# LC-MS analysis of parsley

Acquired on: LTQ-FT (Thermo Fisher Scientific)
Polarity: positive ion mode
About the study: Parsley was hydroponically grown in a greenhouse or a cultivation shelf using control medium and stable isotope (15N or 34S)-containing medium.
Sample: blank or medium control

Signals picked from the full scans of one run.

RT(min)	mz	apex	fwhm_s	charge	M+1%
82.52	253.0859	5.3e3	24	-	-
82.52	1105.0130	5.0e3	29	-	-
82.52	690.6459	4.8e3	20	-	-
82.59	329.2871	5.0e3	24	-	-
82.67	581.5747	5.9e3	13	-	-
82.67	649.9909	4.2e3	13	-	-
82.70	312.3625	8.8e3	18	1	25
82.70	650.0098	7.4e3	31	-	-
82.70	480.4481	5.8e3	46	-	-
82.81	392.2876	4.4e3	24	-	-
82.81	485.3949	4.3e3	27	1	39
82.85	736.6852	5.4e3	24	-	-
82.96	526.2029	7.8e3	44	-	-
82.96	1381.2162	6.6e3	33	-	-
82.96	736.6710	5.7e3	47	-	-
82.96	328.2747	5.0e3	44	-	-
82.96	552.5109	4.7e3	27	-	-
83.00	613.9003	6.0e3	31	-	-
83.00	690.6355	5.5e3	22	-	-
83.00	442.0113	4.5e3	36	-	-
83.04	526.2109	8.5e3	22	-	-
83.04	480.4584	6.3e3	11	-	-
83.04	690.6497	5.8e3	18	-	-
83.11	480.4372	6.1e3	47	-	-
83.22	526.1964	8.7e3	20	-	-
83.22	613.8923	6.3e3	11	-	-
83.22	690.6264	5.6e3	18	-	-
83.26	253.0859	5.1e3	42	1	29
83.30	526.1782	8.2e3	18	-	-
83.30	613.8731	6.5e3	18	-	-
83.30	534.2911	6.2e3	29	-	-
83.30	552.4871	4.7e3	22	-	-
83.30	381.2432	4.2e3	76	-	-
83.33	581.5708	9.2e3	9	-	-
83.33	526.1869	8.6e3	16	-	-
83.33	649.9907	8.0e3	29	-	-
83.33	480.4285	5.9e3	11	-	-
83.33	736.6525	5.4e3	29	-	-
83.33	441.9937	4.3e3	16	-	-
83.37	328.2747	4.9e3	45	-	-
83.41	526.2093	5.5e3	13	-	-
83.45	581.6118	7.7e3	13	-	-
83.45	526.2197	6.7e3	24	-	-
83.45	1105.0158	4.2e3	18	-	-
83.56	359.2612	5.3e3	31	-	-
83.56	420.2593	4.6e3	130	-	-
83.59	736.6884	5.8e3	31	-	-
83.59	552.5209	4.8e3	20	-	-
83.63	581.6023	6.6e3	16	-	-
83.63	480.4540	5.0e3	18	-	-
83.71	343.2662	8.5e3	56	-	-
83.71	581.5876	8.5e3	25	-	-
83.71	490.2648	5.7e3	27	-	-
83.71	480.4464	5.5e3	9	-	-
83.78	253.0859	5.9e3	20	-	-
83.82	613.8756	4.4e3	13	-	-
83.82	480.4268	4.4e3	11	-	-
83.85	581.5662	6.2e3	13	-	-
83.85	526.1749	5.9e3	11	-	-
83.89	581.5775	8.2e3	18	-	-
83.89	649.9947	8.1e3	20	-	-
83.89	526.1897	7.3e3	16	-	-
83.89	758.5698	6.9e3	485	-	-
83.89	736.6572	5.6e3	13	-	-
83.89	1381.1899	5.0e3	16	-	-
83.89	552.4990	4.7e3	11	-	-
83.89	1104.9621	4.5e3	13	-	-
83.96	253.0858	5.6e3	13	-	-
84.00	581.5979	8.8e3	13	-	-
84.00	650.0258	8.6e3	9	-	-
84.00	526.2097	7.7e3	18	-	-
84.00	359.2613	6.0e3	48	-	-
84.00	736.6926	5.6e3	11	-	-
84.04	613.9193	4.6e3	16	-	-
84.11	378.2123	6.5e3	27	-	-
84.11	650.0170	5.7e3	9	-	-
84.19	581.5772	7.6e3	11	-	-
84.19	649.9954	6.8e3	13	-	-
84.19	526.1850	6.1e3	7	-	-
84.19	480.4314	5.0e3	9	-	-
84.19	328.2745	4.9e3	39	-	-
84.19	736.6596	4.2e3	16	-	-
84.22	552.5043	4.8e3	13	-	-
84.26	613.8984	6.7e3	47	-	-
84.30	376.2877	9.2e3	123	-	-
84.30	526.2061	8.4e3	27	-	-
84.30	480.4481	6.2e3	19	-	-
84.30	690.6456	5.5e3	16	-	-
84.30	446.2385	4.6e3	32	-	-
84.35	581.5931	9.3e3	27	-	-
84.35	526.2019	7.9e3	45	-	-
84.35	613.9049	5.7e3	12	-	-
84.35	468.4411	5.7e3	19	1	34
84.35	354.3186	5.1e3	96	-	-
84.35	850.0135	4.3e3	19	-	-
84.35	480.4525	4.3e3	21	-	-
84.42	581.6018	7.3e3	21	-	-
84.42	526.2123	7.1e3	25	-	-
84.42	613.9124	5.6e3	21	-	-
84.42	736.6911	4.8e3	23	-	-
84.42	520.7163	4.7e3	230	-	-
84.46	392.2876	4.8e3	103	-	-
84.57	650.0138	8.1e3	25	-	-
84.57	442.0155	4.2e3	27	-	-
84.68	581.5680	9.0e3	13	-	-
84.68	526.1824	8.0e3	13	-	-
84.68	480.4305	5.3e3	15	-	-
84.72	581.5584	8.2e3	16	-	-
84.72	526.1744	7.9e3	7	-	-
84.72	552.4837	4.5e3	11	-	-
84.83	1381.2018	5.8e3	22	-	-
84.83	480.4422	5.4e3	22	-	-
84.83	552.5060	4.5e3	16	-	-
84.83	253.0858	4.2e3	29	-	-
84.87	649.9972	9.3e3	33	-	-
84.87	480.4350	6.2e3	18	-	-
84.87	690.6178	5.9e3	31	-	-
84.87	1104.9782	4.8e3	42	-	-
84.90	581.6024	7.6e3	13	-	-
84.90	526.2120	6.6e3	11	-	-
84.90	359.2612	5.4e3	20	-	-
84.94	526.1916	8.7e3	27	-	-
84.98	324.2070	8.5e3	114	-	-
85.05	328.2747	5.6e3	40	-	-
85.09	341.2506	1.0e4	24	-	-
85.09	613.8900	5.8e3	27	-	-
85.09	690.6236	5.1e3	29	-	-
85.16	526.2093	5.5e3	20	-	-
85.16	581.5978	5.1e3	22	-	-
85.20	526.1999	8.1e3	31	-	-
85.20	613.9024	6.5e3	29	-	-
85.20	690.6377	5.5e3	18	-	-
85.20	392.2876	4.9e3	126	-	-
85.24	329.2870	6.9e3	152	-	-
85.27	359.2612	4.8e3	115	-	-
85.31	581.6102	8.7e3	18	-	-
85.31	526.2185	8.3e3	18	-	-
85.31	736.7006	6.0e3	16	-	-
85.31	480.4613	5.9e3	13	-	-
85.31	1105.0267	4.5e3	16	-	-
85.50	253.0859	4.3e3	35	-	-
85.53	649.9812	6.5e3	16	-	-
85.53	736.6487	6.2e3	13	-	-
85.53	690.6100	5.7e3	18	-	-
85.57	581.5686	9.9e3	18	-	-
85.57	552.4945	5.0e3	40	-	-
85.57	441.9995	4.7e3	20	-	-
85.64	480.4356	6.5e3	33	-	-
85.64	552.5010	5.5e3	38	-	-
85.64	1104.9711	5.2e3	27	-	-
85.64	849.9906	4.9e3	100	-	-
85.68	736.6609	6.2e3	31	-	-
85.68	690.6216	5.8e3	38	-	-
85.76	581.5869	8.7e3	15	-	-
85.76	526.1988	8.3e3	15	-	-
85.76	650.0097	8.2e3	33	-	-
85.76	613.8993	6.6e3	15	-	-
85.76	736.6758	6.3e3	33	-	-
85.76	690.6371	6.0e3	53	-	-
85.76	552.5110	4.7e3	22	-	-
85.79	649.9915	9.2e3	29	-	-
85.79	613.8820	6.7e3	29	-	-
85.83	581.5781	9.8e3	35	-	-
85.83	526.1910	9.7e3	33	-	-
85.83	1381.1962	6.3e3	20	-	-
85.87	329.2870	6.8e3	53	1	29
85.90	341.2506	1.0e4	18	1	22
85.90	649.9999	7.5e3	13	-	-
85.90	613.8906	5.4e3	16	-	-
85.90	279.1591	5.2e3	29	-	-
85.94	324.2071	8.4e3	222	1	31
86.05	581.6125	8.6e3	16	-	-
86.05	650.0340	7.7e3	18	-	-
86.05	480.4652	6.2e3	7	-	-
86.05	423.3581	4.4e3	29	-	-
86.09	526.2099	5.3e3	18	-	-
86.20	341.2505	9.6e3	9	1	26
86.20	526.2001	7.4e3	18	-	-
86.20	480.4444	6.0e3	35	-	-
86.20	1104.9923	4.8e3	24	-	-
86.23	526.2142	9.4e3	26	-	-
86.23	736.6931	6.4e3	51	-	-
86.23	690.6482	5.6e3	91	-	-
86.23	850.0269	4.4e3	69	-	-
86.27	480.4354	6.2e3	18	-	-
86.31	1381.2265	5.8e3	29	-	-
86.34	386.3990	5.5e3	15	-	-
86.38	552.5119	5.1e3	18	-	-
86.38	1004.5411	4.3e3	26	-	-
86.42	526.2038	8.6e3	31	-	-
86.42	480.4503	5.8e3	58	-	-
86.49	650.0391	5.5e3	13	-	-
86.49	736.7087	4.4e3	18	-	-
86.53	581.6110	7.9e3	22	-	-
86.53	526.2203	7.6e3	11	-	-
86.60	581.5907	8.1e3	18	-	-
86.60	526.1976	7.4e3	13	-	-
86.64	341.2507	9.5e3	62	-	-
86.75	581.6104	7.8e3	11	-	-
86.75	480.4600	5.7e3	18	-	-
